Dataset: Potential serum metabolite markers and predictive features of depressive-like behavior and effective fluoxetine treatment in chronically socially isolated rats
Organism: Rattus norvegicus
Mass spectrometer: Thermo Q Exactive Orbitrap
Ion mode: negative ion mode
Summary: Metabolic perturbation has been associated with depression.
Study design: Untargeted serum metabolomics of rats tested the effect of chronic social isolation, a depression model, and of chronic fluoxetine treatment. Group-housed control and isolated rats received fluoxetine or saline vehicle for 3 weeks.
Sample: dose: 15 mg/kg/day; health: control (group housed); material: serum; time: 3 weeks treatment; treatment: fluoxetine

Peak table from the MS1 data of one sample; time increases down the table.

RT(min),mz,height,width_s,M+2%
6.98,254.0726,3.4e4,17,-
6.98,98.5098,3.0e4,20,-
6.98,794.5691,2.4e4,30,-
6.98,194.9974,2.0e4,13,-
6.98,98.9078,1.3e4,17,-
6.98,138.0936,1.0e4,17,-
7.04,871.5347,1.4e5,17,-
7.04,738.5085,1.1e5,13,-
7.04,752.5574,8.7e4,20,19
7.04,780.5887,5.0e4,24,-
7.04,724.5265,4.2e4,17,-
7.04,165.0202,3.8e4,13,-
7.04,95.2835,3.5e4,13,-
7.04,334.0964,1.0e4,23,-
7.09,92.0351,4.7e5,30,-
7.09,742.5398,4.2e5,20,17
7.09,740.5233,1.0e5,14,-
7.09,268.9971,9.2e4,14,-
7.09,483.2728,7.2e4,14,-
7.09,507.2725,6.8e4,14,-
7.09,242.0144,4.4e4,14,-
7.09,265.0928,3.9e4,14,-
7.09,311.0772,3.2e4,17,-
7.09,700.5285,2.5e4,13,-
7.15,263.0229,3.8e5,13,-
7.15,714.5084,2.2e5,13,-
7.15,246.1096,1.1e5,13,-
7.15,716.5238,5.8e4,10,-
7.15,847.5341,5.1e4,20,-
7.15,276.0545,5.0e4,17,-
7.15,728.5607,4.4e4,13,-
7.15,124.0086,3.6e4,13,-
7.15,756.5902,3.2e4,17,-
7.15,782.5329,2.8e4,34,-
7.15,217.9768,2.5e4,130,-
7.15,212.0418,1.4e4,37,-
7.15,165.0565,1.3e4,24,-
7.15,236.1057,1.1e4,27,-
7.20,275.0229,3.7e5,13,-
7.20,873.5132,1.4e5,17,30
7.20,277.1556,1.3e5,10,-
7.20,230.9970,8.7e4,27,-
7.20,293.1756,6.6e4,50,-
7.20,195.0517,6.0e4,30,-
7.20,807.5033,5.3e4,17,-
7.20,809.5181,4.0e4,27,-
7.20,186.0463,3.7e4,66,-
7.20,730.5752,2.8e4,13,-
7.20,283.0781,2.4e4,23,-
7.20,171.9479,2.3e4,47,-
7.20,127.0162,2.2e4,80,-
7.20,350.1275,2.2e4,30,-
7.20,819.5030,1.9e4,13,-
7.20,126.0322,1.3e4,20,-
7.20,758.6062,1.3e4,17,-
7.20,185.1190,1.3e4,37,-
7.20,153.0315,1.2e4,27,-
7.20,149.0254,1.2e4,37,-
7.20,201.0233,1.1e4,17,-
7.20,221.1549,9.7e3,30,-
7.26,264.0545,3.5e5,20,-
7.26,86.0002,2.0e5,17,-
7.26,233.0127,1.1e5,13,-
7.26,877.5449,3.8e4,13,-
7.26,369.0828,3.2e4,10,-
7.26,145.9428,1.1e4,23,-
7.26,118.0173,8.8e3,17,-
7.26,158.0468,8.4e3,20,-
7.31,310.0965,5.2e5,16,4
7.31,258.0079,4.4e5,10,-
7.31,94.9816,3.2e5,13,-
7.31,377.0699,3.2e5,13,-
7.31,249.0074,2.7e5,13,-
7.31,248.0800,2.5e5,16,-
7.31,220.9841,2.4e5,13,-
7.31,252.0547,2.3e5,13,-
7.31,228.0103,1.7e5,13,-
7.31,497.1670,1.5e5,16,-
7.31,316.1100,7.6e4,13,-
7.31,169.0184,6.4e4,17,-
7.31,849.5128,6.2e4,13,-
7.31,373.0920,5.6e4,13,-
7.31,190.0551,5.4e4,13,-
7.31,89.0342,5.3e4,27,-
7.31,151.0410,4.1e4,20,-
7.31,364.1071,4.0e4,20,-
7.31,255.0879,3.7e4,16,-
7.31,126.0208,2.8e4,23,-
7.31,427.1219,2.2e4,10,-
7.31,68.9957,1.5e4,30,-
7.31,188.0462,1.3e4,13,-
7.31,270.0463,1.1e4,20,-
7.37,119.0362,5.4e5,23,-
7.37,338.0881,5.3e5,13,-
7.37,133.0154,4.0e5,56,-
7.37,126.9371,4.0e5,80,-
7.37,147.0310,3.2e5,16,-
7.37,132.8690,2.9e5,30,-
7.37,129.0570,2.7e5,46,-
7.37,243.1713,2.5e5,13,-
7.37,116.9084,2.2e5,23,-
7.37,118.9054,2.1e5,29,-
7.37,243.9681,9.8e4,33,-
7.37,136.8644,8.5e4,70,-
7.37,89.0465,7.1e4,20,-
7.37,768.5551,6.3e4,10,-
7.37,324.1121,6.2e4,33,-
7.37,160.8978,5.4e4,26,-
7.37,241.0725,3.7e4,13,-
7.37,180.8796,3.3e4,30,-
7.37,103.0047,3.0e4,30,-
7.37,157.0124,2.7e4,23,-
7.37,401.0839,2.7e4,16,-
7.37,159.0672,2.5e4,70,-
7.37,889.5086,2.4e4,13,-
7.37,163.9092,2.2e4,20,-
7.37,202.0728,2.2e4,26,-
7.37,159.8704,2.0e4,23,-
7.37,82.9464,1.7e4,30,-
7.37,248.9219,1.7e4,23,-
7.37,110.0261,1.4e4,30,-
7.37,366.1224,1.3e4,23,-
7.42,222.0810,2.1e5,13,-
7.42,164.0397,2.0e5,13,-
7.42,134.8663,1.8e5,67,-
7.42,231.9319,1.7e5,36,-
7.42,197.8085,1.5e5,16,-
7.42,195.8114,1.1e5,16,-
7.42,477.1216,1.1e5,13,-
7.42,155.8752,9.9e4,27,-
7.42,215.0333,9.6e4,23,-
7.42,199.8056,8.5e4,13,-
7.42,178.8812,8.3e4,33,-
7.42,242.0520,7.6e4,30,-
7.42,322.0962,5.7e4,33,-
7.42,299.0772,4.7e4,16,-
7.42,157.8729,4.6e4,27,-
7.42,325.0930,4.3e4,10,-
7.42,187.8616,4.0e4,13,-
7.42,217.0301,3.4e4,20,-
7.42,115.0221,3.1e4,26,-
7.42,189.8588,3.0e4,13,-
7.42,483.1516,2.6e4,13,-
7.42,185.0132,1.8e4,13,-
7.42,256.0595,1.6e4,23,-
7.42,89.0416,1.6e4,40,-
7.42,99.0461,1.5e4,43,-
7.42,116.0730,1.5e4,50,-
7.42,127.0413,1.4e4,56,-
7.42,227.0235,1.2e4,30,-
7.42,229.9526,1.2e4,27,-
7.42,226.0655,9.4e3,27,-
7.48,205.9971,2.0e5,13,-
7.48,288.6194,1.3e5,16,-
7.48,199.9973,1.1e5,13,-
7.48,522.3196,9.8e4,10,-
7.48,89.0297,7.8e4,26,-
7.48,144.1040,6.0e4,16,-
7.48,188.0935,5.0e4,20,-
7.48,127.0889,4.3e4,13,-
7.48,79.9570,3.6e4,16,-
7.48,124.0085,3.3e4,33,-
7.48,649.2579,3.0e4,13,-
7.48,232.9318,2.2e4,40,-
7.53,412.9641,5.4e5,16,8
7.53,166.0010,4.7e5,16,-
7.53,810.5295,4.5e5,13,-
7.53,206.9769,4.0e5,16,-
7.53,119.0362,3.9e5,13,-
7.53,252.0430,2.3e5,16,-
7.53,333.0073,2.0e5,13,-
7.53,431.0983,1.7e5,10,-
7.53,206.7895,1.4e5,13,-
7.53,287.6118,1.2e5,13,-
7.53,168.9821,7.2e4,20,-
7.53,253.0506,5.9e4,13,-
7.53,434.9456,4.2e4,13,-
7.53,808.5105,2.9e4,30,-
7.59,457.2360,6.0e5,20,-
7.59,250.7389,4.8e5,20,-
7.59,333.6526,3.9e5,13,-
7.59,252.7366,3.8e5,20,-
7.59,89.0222,3.4e5,33,-
7.59,509.0083,2.9e5,10,-
7.59,248.7409,2.5e5,20,-
7.59,419.1346,1.8e5,16,-
7.59,283.7097,1.7e5,16,-
7.59,294.0653,1.4e5,13,-
7.59,157.0264,1.0e5,16,-
7.59,201.8224,9.6e4,16,-
7.59,372.0933,8.2e4,13,-
7.59,113.0370,7.6e4,10,-
7.59,499.0607,7.6e4,13,-
7.59,254.7340,7.0e4,20,-
7.59,199.8242,6.4e4,33,-
7.59,788.5456,5.8e4,13,-
7.59,501.0587,4.8e4,13,-
7.59,206.9869,4.7e4,13,-
7.59,203.8202,3.4e4,23,-
7.59,209.8561,2.4e4,29,-
7.59,189.9323,2.3e4,40,-
7.59,118.0061,2.0e4,33,-
7.59,132.0678,1.3e4,23,-
7.64,252.0548,4.1e5,13,-
7.64,197.0673,3.7e5,13,-
7.64,151.0622,3.6e5,13,-
7.64,258.9820,3.2e5,23,-
7.64,196.0291,3.2e5,13,-
7.64,258.9916,1.4e5,10,-
7.64,184.9462,1.1e5,20,-
7.64,277.7578,7.8e4,20,-
7.64,267.8501,7.5e4,20,-
7.64,221.9737,6.7e4,13,-
7.64,246.1095,6.6e4,13,-
7.64,328.0335,6.2e4,13,-
7.64,228.9719,6.2e4,23,-
7.64,162.0418,5.0e4,23,-
7.64,126.0321,4.0e4,20,-
7.64,279.7558,3.6e4,16,-
7.70,371.6090,5.0e5,20,-
7.70,433.2359,2.8e5,26,-
7.70,306.6779,2.6e5,20,38
7.70,184.8236,2.5e5,13,-
7.70,537.1617,1.9e5,13,108
7.70,515.1598,1.8e5,13,-
7.70,345.0191,1.2e5,16,-
7.70,249.0077,1.0e5,13,-
7.70,186.9441,1.0e5,20,-
7.70,390.0226,1.0e5,20,-
7.70,89.0025,9.6e4,36,-
7.70,392.0205,8.0e4,20,-
7.70,253.0016,6.4e4,13,-
7.70,251.0039,5.6e4,13,-
7.70,309.1106,5.0e4,20,-
7.70,241.9672,4.9e4,10,-
7.70,374.0638,4.5e4,13,-
7.70,93.0100,3.8e4,20,-
7.70,435.2516,3.7e4,29,-
7.70,310.6746,3.2e4,13,-
7.70,100.0049,3.2e4,59,-
7.70,299.7718,1.8e4,20,-
7.75,261.0073,6.5e5,13,-
7.75,224.7633,6.0e5,23,-
7.75,182.8256,5.2e5,16,-
7.75,389.6686,5.1e5,10,-
7.75,391.6664,4.9e5,10,-
7.75,272.8243,4.9e5,10,-
7.75,278.8179,4.4e5,10,-
7.75,126.9235,4.2e5,16,-
7.75,379.6005,3.9e5,16,-
7.75,124.9255,3.8e5,10,-
7.75,304.6800,3.4e5,20,-
7.75,260.9800,3.3e5,23,-
7.75,220.7672,3.2e5,23,-
7.75,180.8278,2.7e5,16,-
7.75,302.6821,2.5e5,20,-
7.75,78.9213,2.1e5,13,-
7.75,513.1616,1.8e5,13,-
7.75,387.6710,1.5e5,10,-
7.75,393.6642,1.5e5,10,-
7.75,226.7614,1.5e5,23,-
7.75,347.0166,1.4e5,13,-
7.75,178.8450,1.4e5,20,-
7.75,78.9160,1.3e5,16,-
7.75,180.8429,1.2e5,20,-
7.75,290.6951,9.8e4,13,-
7.75,78.9004,8.5e4,13,-
7.75,303.6810,8.3e4,20,-
7.75,230.9699,7.8e4,20,-
7.75,301.6830,7.1e4,20,-
7.75,78.9108,6.9e4,10,-
7.75,409.2359,6.4e4,20,-
7.75,265.8521,6.3e4,20,-
7.75,291.6936,6.1e4,13,-
7.75,305.6794,5.9e4,20,-
7.75,215.0026,5.1e4,16,-
7.75,303.7860,4.4e4,13,-
7.75,148.9052,4.0e4,16,-
7.75,260.7679,3.8e4,13,-
7.75,372.0661,3.6e4,16,-
7.75,135.0310,3.3e4,59,-
7.75,146.9074,3.2e4,16,-
7.75,215.7702,2.8e4,13,-
7.75,578.2463,2.3e4,20,-
7.80,492.3457,3.6e5,10,-
7.80,447.0595,1.8e5,10,-
7.80,236.0567,1.4e5,16,-
7.80,286.9771,8.0e4,20,-
7.80,89.0466,7.8e4,30,-
7.80,288.9750,7.0e4,26,-
7.80,89.0343,6.9e4,56,-
7.80,204.0517,5.7e4,16,-
7.80,343.0667,4.3e4,16,-
7.80,206.0674,3.1e4,20,-
7.80,434.0218,3.0e4,13,-
7.80,303.7669,1.5e4,20,-
7.86,287.0077,4.7e5,13,-
7.86,369.0825,3.5e5,10,-
7.86,170.9978,3.3e5,10,-
7.86,365.1351,2.3e5,10,-
7.86,229.1559,1.7e5,13,-
7.86,173.0099,1.0e5,16,-
7.86,207.9945,8.1e4,20,-
7.86,231.0625,5.8e4,16,-
7.86,222.9998,5.2e4,13,-
7.86,85.0299,4.3e4,13,-
7.86,159.0421,3.1e4,16,-
7.91,103.0411,5.9e5,129,-
7.91,178.8160,2.6e5,17,-
7.91,262.1293,2.0e5,10,-
7.91,176.8181,1.7e5,13,-
7.91,144.1041,1.7e5,10,-
7.91,188.0935,1.3e5,10,-
7.91,341.0876,1.3e5,13,-
7.91,180.8137,1.2e5,17,-
7.91,308.0775,1.2e5,16,-
7.91,73.0296,1.1e5,16,-
7.91,129.0206,9.2e4,23,-
7.91,162.8950,5.7e4,23,-
7.91,153.9991,4.6e4,13,-
7.91,93.0099,4.0e4,20,-
7.91,113.0006,3.4e4,80,-
7.91,366.1223,2.7e4,30,-
7.91,188.9499,2.3e4,40,-
7.91,259.9629,1.8e4,20,-
7.91,144.9604,1.7e4,37,-
7.91,361.1502,1.5e4,33,-
7.97,524.2775,3.7e5,13,-
7.97,75.0089,2.5e5,66,-
7.97,106.9820,2.0e5,17,-
7.97,526.2939,1.9e5,10,-
7.97,528.3091,1.3e5,17,-
7.97,125.9921,1.2e5,13,-
7.97,155.8752,1.2e5,20,-
7.97,305.0547,9.4e4,13,-
7.97,387.2866,7.1e4,16,-
7.97,79.9576,6.7e4,17,-
7.97,157.8729,6.7e4,17,-
7.97,94.9816,6.2e4,17,-
7.97,508.3405,5.8e4,20,-
7.97,204.1245,5.7e4,13,-
7.97,333.0495,5.4e4,13,-
7.97,265.9191,4.1e4,13,-
7.97,257.0779,2.9e4,16,-
7.97,137.0368,2.5e4,17,-
7.97,194.0828,1.8e4,20,-
7.97,94.0056,1.8e4,23,-
7.97,134.8959,1.7e4,17,-
8.03,153.0316,6.3e5,10,-
8.03,466.2936,5.3e5,13,-
8.03,132.8690,4.8e5,13,-
8.03,266.0879,4.1e5,10,-
8.03,239.0774,3.0e5,13,-
8.03,178.8812,1.5e5,17,-
8.03,504.3093,1.3e5,10,-
8.03,194.9974,1.3e5,13,-
8.03,220.0829,1.2e5,10,-
8.03,494.3245,1.0e5,10,-
8.03,83.0254,9.1e4,66,-
8.03,230.9970,6.9e4,30,-
8.03,84.9911,6.6e4,30,-
8.03,243.9680,6.4e4,27,-
8.03,250.0389,6.3e4,17,-
8.03,160.8979,6.1e4,20,-
8.03,180.8795,5.9e4,20,-
8.03,138.0320,5.4e4,30,-
8.03,140.0365,4.7e4,20,-
8.03,122.9771,4.6e4,17,-
8.03,151.0410,3.9e4,20,-
8.03,261.1275,3.5e4,17,-
8.03,110.0261,3.4e4,17,-
8.03,232.9319,2.9e4,17,-
8.03,122.0009,2.3e4,53,-
8.03,240.9791,2.3e4,20,-
8.03,166.0518,1.8e4,33,-
8.03,229.9374,1.8e4,17,-
8.03,142.0520,1.8e4,40,-
8.03,177.0298,1.7e4,20,-
8.08,274.0026,5.9e5,13,-
8.08,597.3046,5.4e5,13,-
8.08,256.0594,5.4e5,13,-
8.08,283.0781,4.8e5,10,-
8.08,595.2888,4.3e5,13,-
8.08,231.9318,2.7e5,23,-
8.08,134.8664,2.3e5,20,-
8.08,258.0565,1.5e5,10,-
8.08,450.2624,1.2e5,10,-
8.08,136.8643,1.0e5,20,-
8.08,89.0025,9.6e4,30,-
8.08,310.1142,8.3e4,13,-
8.08,255.2323,6.2e4,13,-
8.08,157.0153,5.1e4,17,-
8.08,193.0723,4.9e4,56,-
8.08,187.9425,4.7e4,27,-
8.08,313.0927,4.2e4,17,-
8.08,138.8613,3.3e4,13,-
8.08,430.0313,3.1e4,23,-
8.08,217.9767,2.1e4,17,-
8.08,229.9525,1.9e4,20,-
8.08,82.0303,1.8e4,30,-
